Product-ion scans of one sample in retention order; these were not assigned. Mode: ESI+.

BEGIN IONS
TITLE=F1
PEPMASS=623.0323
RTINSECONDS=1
125.994 6
287.948 5
289.944 6
290.925 5
291.939 5
311.947 5
329.953 5
331.953 14
351.960 9
353.958 5
393.970 24
413.974 16
415.973 16
455.988 24
457.982 8
475.994 23
477.989 40
478.993 6
540.006 100
541.010 11
558.015 39
623.033 93
END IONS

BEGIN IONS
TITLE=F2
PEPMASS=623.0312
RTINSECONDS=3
247.935 4
269.940 4
287.943 6
289.944 6
292.925 5
331.952 13
333.952 5
351.957 8
393.970 24
395.962 5
413.982 12
415.970 12
455.988 20
457.973 7
475.992 25
477.989 40
478.986 6
540.006 98
541.013 14
558.015 36
559.028 4
623.033 100
END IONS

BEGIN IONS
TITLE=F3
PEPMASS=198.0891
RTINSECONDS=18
98.987 13
104.111 4
109.078 4
111.054 3
112.960 3
113.000 88
116.072 10
117.066 3
120.086 3
122.040 3
137.062 4
138.103 3
138.970 5
139.015 100
139.046 3
140.014 3
140.073 4
151.085 3
153.090 4
155.065 3
184.074 10
198.090 15
END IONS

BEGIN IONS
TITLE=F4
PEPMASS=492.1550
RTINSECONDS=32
103.058 8
106.033 4
107.046 5
108.040 4
112.050 4
116.971 4
120.081 100
121.088 5
131.050 7
143.104 4
149.062 6
153.072 4
156.075 9
166.050 5
166.086 30
168.077 4
204.107 7
225.116 4
279.108 4
281.059 5
327.084 11
451.105 4
END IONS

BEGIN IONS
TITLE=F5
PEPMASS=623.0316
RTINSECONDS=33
204.975 6
247.933 5
287.946 5
289.943 7
291.941 6
329.960 5
331.956 10
351.958 10
353.955 6
373.961 4
393.970 26
395.965 5
413.973 13
415.972 14
455.988 18
457.982 8
475.992 19
477.989 34
540.007 100
541.004 12
558.016 31
623.033 89
END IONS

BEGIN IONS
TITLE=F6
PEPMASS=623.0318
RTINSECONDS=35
287.949 8
289.946 11
290.928 6
329.958 5
331.956 13
351.961 10
353.956 6
373.962 6
393.971 21
395.970 7
413.974 15
415.973 18
455.988 22
457.981 10
475.996 24
477.988 42
478.987 5
540.008 100
541.010 12
558.017 35
559.021 5
623.032 85
END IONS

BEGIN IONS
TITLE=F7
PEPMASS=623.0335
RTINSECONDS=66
269.938 5
287.949 7
289.944 8
311.947 6
329.957 5
331.952 14
351.958 9
353.957 5
373.964 6
393.972 26
395.969 5
413.974 13
415.969 15
455.988 19
457.980 5
475.995 23
477.990 39
540.006 100
541.008 10
558.016 32
559.020 5
623.032 93
END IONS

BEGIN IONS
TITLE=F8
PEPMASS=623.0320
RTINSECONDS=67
125.993 5
269.938 4
287.946 5
289.944 6
291.941 5
331.952 14
349.962 4
351.958 11
352.948 5
353.956 5
393.969 27
395.967 5
413.977 17
415.974 17
455.989 20
457.978 6
475.993 25
477.987 38
540.007 100
541.010 12
558.018 30
623.031 93
END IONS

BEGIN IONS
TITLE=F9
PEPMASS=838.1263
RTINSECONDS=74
144.081 32
145.085 5
217.096 35
218.107 7
352.190 4
382.114 3
430.125 3
539.989 5
592.895 3
622.024 100
623.033 12
END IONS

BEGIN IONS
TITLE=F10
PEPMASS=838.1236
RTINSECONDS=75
144.080 28
145.082 6
217.055 4
217.100 35
218.097 6
428.109 2
433.122 2
479.541 2
509.042 2
540.007 3
621.846 2
621.886 2
622.030 100
622.739 2
622.986 5
623.032 28
624.049 4
END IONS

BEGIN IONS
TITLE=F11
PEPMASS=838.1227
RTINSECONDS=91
132.083 1
144.081 24
145.048 1
145.085 3
188.074 1
217.097 31
218.101 9
219.101 2
539.989 2
558.019 1
621.780 2
622.028 100
623.034 10
624.054 2
END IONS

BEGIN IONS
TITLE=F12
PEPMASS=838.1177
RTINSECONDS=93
144.040 1
144.081 21
145.087 2
217.098 36
218.100 5
490.069 1
540.004 2
621.802 1
621.855 3
622.028 100
623.036 13
624.027 2
744.976 1
END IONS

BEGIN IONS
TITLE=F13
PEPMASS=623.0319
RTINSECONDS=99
269.939 5
287.946 5
289.940 8
329.960 4
331.955 13
333.946 6
351.959 8
353.957 6
373.960 5
393.969 22
395.967 4
413.977 15
415.970 12
455.985 17
457.980 6
475.992 22
477.987 37
540.005 100
541.005 11
558.016 36
559.029 4
623.033 97
END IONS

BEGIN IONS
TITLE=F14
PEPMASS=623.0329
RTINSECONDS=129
287.945 6
289.943 8
290.931 4
331.952 14
333.949 5
351.960 7
352.939 5
373.962 5
393.970 27
395.965 7
413.974 15
415.971 12
455.987 21
457.983 8
475.992 29
477.990 46
478.984 6
540.004 96
541.013 14
558.019 39
559.018 5
623.030 100
END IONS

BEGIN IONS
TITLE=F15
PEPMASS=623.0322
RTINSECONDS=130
269.941 5
287.946 5
289.940 8
290.929 5
329.955 5
331.954 12
351.958 11
373.967 6
393.968 22
395.969 5
413.975 12
415.968 13
455.989 20
457.968 6
475.992 23
477.988 44
478.985 5
540.005 100
541.007 11
558.017 37
559.027 6
623.030 83
END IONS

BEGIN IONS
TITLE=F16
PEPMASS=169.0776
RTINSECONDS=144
108.940 3
115.053 13
116.057 8
116.967 3
123.082 4
126.070 3
169.077 100
END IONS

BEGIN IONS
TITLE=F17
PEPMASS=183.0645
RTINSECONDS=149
115.055 17
116.056 5
126.042 5
128.066 6
129.076 6
138.057 5
140.053 5
141.065 7
142.039 5
142.068 13
143.075 5
156.082 17
167.058 17
168.069 100
169.076 8
181.076 14
END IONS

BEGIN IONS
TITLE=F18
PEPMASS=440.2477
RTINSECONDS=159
98.094 9
99.059 12
101.073 10
116.068 25
120.073 14
124.063 8
126.077 8
130.089 9
141.100 19
156.092 9
164.057 8
167.085 11
170.129 77
171.126 11
189.079 11
197.092 18
198.123 100
199.125 17
215.140 15
226.117 93
227.126 18
382.142 9
END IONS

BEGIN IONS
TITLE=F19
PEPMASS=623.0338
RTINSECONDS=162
125.993 6
204.975 5
230.113 6
269.936 5
289.944 6
291.942 6
329.956 6
331.952 11
333.953 5
351.961 11
353.950 6
393.967 19
413.977 16
415.972 15
455.990 22
457.984 10
475.994 25
477.987 40
540.007 100
541.003 11
558.018 35
623.033 88
END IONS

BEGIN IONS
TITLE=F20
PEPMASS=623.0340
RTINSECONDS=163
230.114 7
289.942 7
290.928 5
291.941 4
329.961 5
331.951 15
333.949 5
351.962 9
393.972 23
395.970 6
411.983 5
413.971 16
415.970 13
455.984 22
457.990 7
475.992 28
477.987 43
540.008 100
541.007 9
558.019 34
559.022 7
623.032 92
END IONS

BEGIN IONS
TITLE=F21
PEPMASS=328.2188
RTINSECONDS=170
144.081 23
152.013 8
152.064 46
153.037 8
153.069 51
154.073 11
155.150 21
168.064 21
169.071 12
171.090 15
173.123 8
182.060 8
183.147 14
215.025 14
228.093 32
229.106 16
232.990 16
233.037 100
234.046 13
251.045 76
252.044 9
310.150 13
END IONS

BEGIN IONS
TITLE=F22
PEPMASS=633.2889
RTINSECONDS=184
120.083 8
132.084 6
157.097 9
173.092 100
174.097 10
185.090 10
187.104 8
199.109 5
219.110 20
242.118 5
247.107 23
260.120 22
268.123 5
275.101 51
276.104 6
314.135 5
318.180 5
346.177 9
374.169 18
375.177 4
461.200 11
462.173 5
END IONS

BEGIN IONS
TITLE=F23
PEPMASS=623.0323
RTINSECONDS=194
289.940 10
290.926 9
311.944 5
329.959 5
331.951 16
333.947 7
351.958 10
353.958 6
393.970 30
395.967 6
413.974 16
415.973 18
455.982 24
457.979 7
475.993 29
477.986 40
478.981 5
539.886 5
540.007 100
541.010 11
558.019 36
623.030 91
END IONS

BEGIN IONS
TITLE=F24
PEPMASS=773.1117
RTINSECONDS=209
95.054 7
112.084 8
126.060 6
137.078 6
181.095 9
205.069 6
213.138 7
245.169 8
272.971 13
273.027 100
274.031 13
291.030 7
295.014 12
295.996 6
316.158 6
358.186 6
369.155 7
438.243 6
456.160 6
521.323 6
524.221 10
562.246 7
END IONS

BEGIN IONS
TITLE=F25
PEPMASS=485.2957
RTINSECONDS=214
120.084 9
130.069 7
132.088 7
141.102 12
143.120 7
169.133 10
169.170 64
183.071 14
185.128 11
197.164 100
199.112 8
201.087 83
202.081 7
209.131 7
211.184 8
225.159 69
241.119 17
243.131 20
251.045 9
255.135 8
331.207 8
354.199 7
END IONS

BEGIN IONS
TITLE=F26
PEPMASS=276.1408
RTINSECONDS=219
122.073 7
123.052 4
127.012 4
128.068 4
129.072 5
135.087 5
149.025 12
154.066 8
160.107 5
161.991 5
188.034 4
191.083 4
193.113 4
204.056 4
216.092 5
218.106 5
229.105 5
232.055 4
232.113 100
233.118 17
234.134 4
276.138 57
END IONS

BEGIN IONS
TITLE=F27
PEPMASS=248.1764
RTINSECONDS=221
97.063 8
103.040 5
103.059 18
105.074 27
106.072 5
115.021 5
133.057 17
143.081 4
144.068 9
152.055 4
153.073 8
159.090 49
169.039 5
175.013 11
188.092 20
188.118 100
189.127 15
190.162 5
193.086 6
202.117 5
215.020 7
233.039 5
END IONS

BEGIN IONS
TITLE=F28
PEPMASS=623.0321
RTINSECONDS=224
289.944 7
290.921 5
292.922 5
311.945 5
329.956 6
331.950 10
351.958 11
353.955 4
391.978 7
393.969 25
395.958 4
413.978 16
415.970 13
455.985 24
457.985 8
475.995 25
477.989 37
478.991 6
540.006 100
541.002 10
558.016 33
623.030 100
END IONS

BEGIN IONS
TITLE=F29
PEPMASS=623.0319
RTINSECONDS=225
125.991 6
287.949 6
289.942 10
291.932 6
292.925 5
329.961 5
331.952 13
333.950 6
351.957 12
353.958 7
393.969 23
413.978 16
415.972 16
455.986 22
457.981 8
475.993 22
477.989 42
478.976 6
540.007 100
541.013 10
558.013 32
623.033 96
END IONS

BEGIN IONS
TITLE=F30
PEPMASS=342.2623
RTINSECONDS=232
105.034 92
106.038 8
121.026 6
121.099 8
123.117 29
139.116 8
140.145 23
146.053 5
149.095 8
153.069 6
161.125 6
174.095 20
180.117 7
203.126 21
228.142 5
229.103 6
230.079 7
233.033 6
267.122 7
327.068 33
328.071 7
342.259 100
END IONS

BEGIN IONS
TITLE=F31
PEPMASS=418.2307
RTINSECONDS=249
115.042 4
129.069 4
132.085 9
141.102 19
141.137 4
142.102 7
148.076 5
150.092 5
176.070 5
195.149 16
196.041 4
203.160 5
221.049 5
223.144 100
224.140 20
231.122 5
245.072 4
295.165 5
298.125 4
305.152 6
353.233 4
361.198 4
END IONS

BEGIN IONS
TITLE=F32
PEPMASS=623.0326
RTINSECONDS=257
269.937 4
289.943 7
290.929 4
291.936 6
309.952 4
331.952 12
351.960 10
352.944 4
353.954 6
373.964 4
393.972 25
413.974 15
415.974 17
455.987 22
457.983 7
475.993 24
477.989 46
478.986 5
540.005 99
541.010 13
558.016 32
623.032 100
END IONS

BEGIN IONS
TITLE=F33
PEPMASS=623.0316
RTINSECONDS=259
269.937 5
289.944 9
290.930 5
329.957 6
331.953 10
333.950 5
351.962 10
373.967 5
391.977 4
393.970 25
395.966 5
413.978 16
415.967 15
455.986 20
457.984 6
475.996 23
477.989 41
478.987 6
540.006 100
541.002 10
558.017 38
623.033 99
END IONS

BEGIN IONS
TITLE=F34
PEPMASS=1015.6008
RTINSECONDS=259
208.065 12
319.244 2
337.176 1
337.252 22
338.253 8
462.265 100
463.154 2
463.271 29
464.273 13
465.271 2
480.277 26
481.283 9
482.282 2
498.201 2
498.285 18
499.232 1
499.291 6
500.297 2
516.168 1
516.298 27
517.300 9
518.297 3
END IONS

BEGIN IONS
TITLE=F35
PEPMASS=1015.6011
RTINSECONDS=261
201.169 2
208.064 21
227.142 2
241.198 2
337.255 20
338.259 6
462.266 100
463.269 30
464.276 18
465.271 5
466.278 2
478.243 2
480.275 72
481.277 21
482.278 6
483.286 3
498.291 21
499.289 8
500.287 3
516.298 28
517.307 8
518.304 2
END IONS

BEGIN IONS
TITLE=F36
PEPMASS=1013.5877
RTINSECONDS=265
126.022 4
148.005 3
208.067 4
255.207 2
337.244 9
462.161 5
462.264 47
463.263 14
464.273 6
465.281 3
480.179 6
480.276 100
481.279 39
482.277 11
483.270 2
498.286 30
499.284 7
500.269 2
516.304 9
517.303 4
520.268 32
521.271 6
END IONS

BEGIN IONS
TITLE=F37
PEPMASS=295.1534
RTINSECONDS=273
152.070 1
174.136 1
194.111 1
210.076 5
236.047 1
239.038 2
239.063 3
247.253 1
251.153 1
257.066 2
259.069 11
261.115 1
264.050 11
265.045 1
277.069 2
278.964 1
278.998 3
279.073 100
280.036 2
280.080 6
293.223 1
293.270 2
END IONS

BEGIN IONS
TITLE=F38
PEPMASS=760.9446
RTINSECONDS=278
148.007 4
201.165 2
339.258 3
464.280 100
465.184 2
465.285 34
466.282 8
467.286 3
482.291 13
483.297 5
486.261 23
487.266 7
488.264 4
500.309 3
504.160 2
504.275 26
505.273 8
506.272 4
522.170 3
522.285 67
523.285 21
524.293 7
END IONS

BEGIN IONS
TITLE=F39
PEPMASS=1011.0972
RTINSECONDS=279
464.282 95
465.286 32
466.285 9
482.292 42
483.296 13
484.294 5
486.266 4
500.305 16
501.308 6
502.312 2
504.274 12
505.285 4
520.265 2
522.285 100
523.152 2
523.288 32
524.213 2
524.294 12
981.582 2
999.609 7
1000.609 5
1001.612 3
END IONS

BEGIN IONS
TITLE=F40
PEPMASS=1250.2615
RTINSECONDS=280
464.163 3
464.281 100
465.164 2
465.286 30
466.281 9
467.280 4
482.292 77
483.296 26
484.290 8
485.289 2
500.302 42
501.306 13
502.306 4
981.586 5
982.597 3
999.428 3
999.607 52
1000.423 2
1000.611 32
1001.616 15
1002.609 6
1003.603 2
END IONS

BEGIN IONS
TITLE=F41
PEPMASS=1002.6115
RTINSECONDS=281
201.164 1
208.062 1
215.179 1
339.268 3
464.281 100
465.285 34
466.281 10
467.281 2
482.292 12
483.296 4
484.297 1
500.301 3
END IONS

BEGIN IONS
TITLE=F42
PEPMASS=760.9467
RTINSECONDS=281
148.003 5
201.165 3
340.273 2
464.282 100
465.183 2
465.284 28
466.281 8
467.288 3
482.297 9
483.296 5
484.291 2
486.261 20
487.270 5
488.253 3
500.305 2
504.275 19
505.284 5
506.249 2
506.282 2
522.288 62
523.287 14
524.287 7
END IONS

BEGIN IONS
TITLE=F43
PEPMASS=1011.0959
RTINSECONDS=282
464.108 3
464.157 3
464.281 84
465.284 28
466.284 10
467.275 2
482.292 47
483.300 10
484.295 2
486.259 4
500.309 14
501.300 5
504.275 14
522.196 7
522.283 100
523.289 32
524.283 12
525.295 3
999.606 8
1000.557 3
1000.625 7
1001.608 2
END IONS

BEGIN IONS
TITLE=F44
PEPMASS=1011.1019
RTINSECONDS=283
464.203 7
464.284 100
465.283 24
466.293 7
467.276 4
482.288 40
483.304 7
484.302 6
486.271 4
500.305 14
501.321 5
504.266 11
505.279 4
522.144 3
522.286 92
523.207 5
523.290 26
524.290 14
999.615 6
1000.574 4
1000.641 4
1001.572 4
END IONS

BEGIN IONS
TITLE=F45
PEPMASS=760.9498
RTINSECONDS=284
148.001 6
215.180 5
239.094 6
314.148 5
339.275 6
464.187 6
464.279 100
465.281 41
466.292 9
482.245 5
482.289 21
483.305 6
486.268 35
487.271 13
504.198 6
504.272 31
505.286 9
522.176 7
522.285 74
523.284 24
524.288 10
538.262 7
END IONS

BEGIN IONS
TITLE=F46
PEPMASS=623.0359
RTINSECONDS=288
125.993 5
289.943 6
290.928 5
291.940 6
331.952 14
351.960 11
352.944 5
353.954 5
391.973 6
393.970 22
411.987 5
413.976 19
415.973 17
455.990 19
457.981 7
475.993 27
477.990 44
478.983 5
540.006 100
541.010 15
558.020 37
623.033 91
END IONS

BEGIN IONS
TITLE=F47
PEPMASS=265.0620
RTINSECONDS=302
106.044 6
109.065 5
113.004 7
138.997 6
141.010 4
143.031 5
152.062 40
153.071 47
154.073 6
159.022 18
165.072 10
168.057 4
169.067 5
171.021 17
171.054 5
188.994 7
189.031 100
190.026 7
215.023 8
233.033 27
234.035 5
265.063 72
END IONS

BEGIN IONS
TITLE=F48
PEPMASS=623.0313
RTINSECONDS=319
269.935 5
274.937 5
287.943 6
289.942 10
331.950 19
349.967 6
351.960 12
354.944 5
393.968 26
413.976 14
415.969 15
416.959 5
455.985 22
457.981 6
475.994 29
477.909 5
477.988 41
478.981 6
540.006 100
541.002 11
558.014 39
623.030 95
END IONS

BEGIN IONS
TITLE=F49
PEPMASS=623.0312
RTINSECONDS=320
245.933 5
287.945 6
289.941 6
290.921 6
311.947 6
329.955 5
331.955 14
351.960 13
353.949 6
373.964 6
393.970 29
413.973 19
415.970 15
455.986 23
457.978 6
475.993 26
477.990 41
478.990 6
540.006 100
541.010 13
558.017 39
623.031 89
END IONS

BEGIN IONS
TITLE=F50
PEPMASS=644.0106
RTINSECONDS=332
147.050 5
184.075 9
199.029 5
273.030 9
307.274 5
314.989 5
315.052 14
315.121 100
316.117 11
317.123 5
319.189 6
327.075 6
337.093 8
349.052 11
349.182 5
349.244 5
351.206 9
351.241 11
353.194 11
414.282 5
586.316 9
641.454 6
END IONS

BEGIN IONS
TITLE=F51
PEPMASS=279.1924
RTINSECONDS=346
104.105 2
105.072 3
115.055 4
128.065 4
129.070 4
141.070 13
148.998 4
149.020 7
155.051 8
157.067 3
181.031 3
184.078 5
185.060 36
186.065 11
203.070 100
203.144 3
204.072 13
205.095 4
216.985 4
219.060 3
233.136 8
277.224 3
END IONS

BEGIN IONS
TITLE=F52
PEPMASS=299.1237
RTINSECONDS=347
101.111 10
125.142 6
130.156 16
135.113 6
157.161 5
209.130 4
218.197 4
223.033 4
225.036 5
234.078 4
237.099 4
254.272 4
259.072 4
264.146 5
265.028 5
267.005 8
282.995 5
283.043 7
284.030 5
285.039 6
297.328 100
299.121 26
END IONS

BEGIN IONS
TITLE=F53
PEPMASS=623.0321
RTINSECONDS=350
204.975 7
248.975 4
269.930 6
274.930 5
290.935 5
292.917 5
329.956 6
331.950 11
351.954 8
353.949 8
393.968 17
395.965 5
413.975 10
415.973 9
455.985 18
457.987 10
475.993 24
477.989 50
540.006 100
541.013 13
558.011 29
623.028 84
END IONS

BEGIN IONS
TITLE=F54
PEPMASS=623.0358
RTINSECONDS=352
248.980 5
287.947 8
289.946 9
329.961 6
331.952 14
351.952 7
353.955 7
393.966 22
413.980 14
415.969 23
416.949 6
455.987 21
457.981 7
475.920 5
475.987 20
477.989 36
478.963 5
540.008 100
541.012 8
558.015 33
559.027 6
623.034 89
END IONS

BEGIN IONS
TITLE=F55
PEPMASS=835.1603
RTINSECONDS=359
327.076 2
346.051 4
355.054 10
364.061 45
365.065 5
373.066 29
374.071 2
376.075 3
509.086 100
509.221 3
509.587 64
510.091 18
510.594 6
511.083 3
518.094 49
518.592 32
519.093 9
519.597 2
527.100 3
527.602 3
529.600 13
530.097 8
END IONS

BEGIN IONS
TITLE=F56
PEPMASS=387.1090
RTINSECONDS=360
152.062 5
153.070 10
154.075 1
171.081 1
175.017 1
215.027 3
228.094 3
229.101 5
233.036 17
234.042 3
248.984 2
251.046 9
266.991 1
309.063 1
325.014 2
327.076 100
328.080 19
329.080 3
343.022 3
349.058 3
END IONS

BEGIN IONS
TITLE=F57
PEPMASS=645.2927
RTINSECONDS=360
301.212 27
302.213 4
303.237 1
317.209 3
319.223 100
320.227 22
321.205 5
321.235 6
322.251 1
323.210 2
327.073 6
328.079 2
349.058 60
350.062 11
351.066 2
367.065 3
390.091 1
END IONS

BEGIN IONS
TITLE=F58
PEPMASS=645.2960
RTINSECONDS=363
151.120 2
301.150 2
301.211 17
302.210 4
309.167 2
317.206 9
318.206 4
318.314 2
319.223 100
320.191 5
320.223 20
321.195 15
321.241 19
322.201 5
322.252 2
323.125 2
327.079 13
328.084 4
345.194 4
348.965 2
349.058 46
350.066 11
END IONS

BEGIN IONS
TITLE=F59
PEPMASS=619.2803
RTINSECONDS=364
289.942 4
291.193 6
293.208 100
294.213 20
295.219 3
327.075 10
331.956 6
333.944 3
349.059 15
350.067 5
351.962 4
353.966 3
373.964 4
393.971 15
413.978 12
415.973 13
455.987 8
475.992 9
477.989 21
540.006 46
541.002 4
558.017 19
END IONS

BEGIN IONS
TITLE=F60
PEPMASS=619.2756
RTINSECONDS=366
287.953 5
289.945 9
291.195 7
293.207 100
294.215 18
327.072 8
331.949 14
349.052 18
349.959 6
350.061 6
351.956 8
393.970 22
413.976 15
415.973 11
455.982 19
457.986 8
475.993 22
477.919 5
477.987 36
540.002 79
541.015 7
558.020 19
END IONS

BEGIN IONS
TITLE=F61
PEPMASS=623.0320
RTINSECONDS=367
245.079 18
289.946 8
291.937 8
293.205 14
294.210 15
299.123 49
327.075 33
331.953 20
349.058 16
351.951 10
393.970 32
413.976 18
415.969 16
455.984 17
457.983 8
475.992 26
477.987 47
478.979 8
540.006 100
541.008 13
558.017 36
623.029 90
END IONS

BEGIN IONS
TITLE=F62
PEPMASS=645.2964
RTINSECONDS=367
301.216 7
302.211 3
316.128 2
316.192 3
317.205 100
318.211 21
319.224 44
320.156 3
320.222 9
321.202 57
321.233 25
322.205 12
322.257 3
323.214 2
327.079 12
328.065 2
348.997 3
349.059 22
349.233 4
350.063 4
367.066 2
390.084 3
END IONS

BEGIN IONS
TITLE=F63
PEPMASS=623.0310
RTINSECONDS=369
289.940 8
290.934 7
291.940 7
299.126 14
327.072 10
329.956 9
331.955 10
349.059 8
351.960 7
353.952 7
393.971 18
413.976 16
415.969 14
455.988 22
457.985 8
475.990 22
477.988 44
478.992 8
540.008 100
541.013 11
558.017 39
623.033 90
END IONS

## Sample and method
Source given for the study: animalia
Acquired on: maXis
Preparation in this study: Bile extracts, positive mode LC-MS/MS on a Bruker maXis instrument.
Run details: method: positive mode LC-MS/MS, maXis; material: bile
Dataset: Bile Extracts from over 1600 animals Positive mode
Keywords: Bile Acids, Animals, Bile Salts
MassIVE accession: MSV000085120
